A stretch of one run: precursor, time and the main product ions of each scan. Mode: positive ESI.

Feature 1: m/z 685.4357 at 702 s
685.435:999
195.104:39

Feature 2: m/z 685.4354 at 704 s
685.435:999
683.512:5

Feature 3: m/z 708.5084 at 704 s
607.391:999
551.329:880
663.452:825
495.266:697
664.460:435
608.390:426
552.328:315
496.268:276
665.456:110
439.208:75

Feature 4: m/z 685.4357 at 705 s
685.435:999

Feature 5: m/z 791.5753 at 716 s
791.579:999
513.353:66
511.339:59
491.372:56
195.097:51
514.358:43
619.467:41
512.340:38
489.363:33
789.615:33

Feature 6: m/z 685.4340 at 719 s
685.436:999
615.494:739
616.500:167
617.501:42
90.977:33
671.114:33

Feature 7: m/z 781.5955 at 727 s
781.595:999
779.582:266
501.358:122
499.342:55
599.502:50
621.480:48
502.362:47
479.375:44
183.099:31
622.486:24

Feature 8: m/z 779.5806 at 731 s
779.578:999
499.341:117
477.357:80
500.343:62
621.484:61
599.504:52
181.084:50
600.501:24
501.356:24
622.477:22

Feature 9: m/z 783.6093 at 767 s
783.617:999
781.594:260
501.358:138
601.520:67
479.378:65
602.528:50
502.354:45
623.501:40
482.391:39
504.385:38

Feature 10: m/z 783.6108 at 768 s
783.611:999
781.595:745
503.373:114
501.359:82
499.336:80
601.522:67
502.357:57
479.374:56
181.083:48
602.523:45

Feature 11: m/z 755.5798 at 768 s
755.579:999
499.339:146
477.358:60
753.460:59
575.509:56
597.495:55
184.075:52
475.338:52

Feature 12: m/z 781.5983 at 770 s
781.596:999
501.360:91
499.335:68
623.500:53

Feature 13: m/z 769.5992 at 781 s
769.595:999
766.472:120
513.365:100
195.099:90
489.350:59
576.505:57

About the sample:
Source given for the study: food metagenome
MS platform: maXis
Study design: A broad survey of food and beverage samples (plant, animal, fungal, complex foods and drinks) profiled by untargeted LC-MS/MS after a standard ethanol extraction. The design is a reference catalogue of many food types rather than a controlled intervention.
Material: Elk
Extract: ethanol-water (19:1)
Setting: solid material, frozen
Method: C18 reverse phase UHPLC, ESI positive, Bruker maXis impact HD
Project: GFOP - Food - Beverage - Data set 1
Accession: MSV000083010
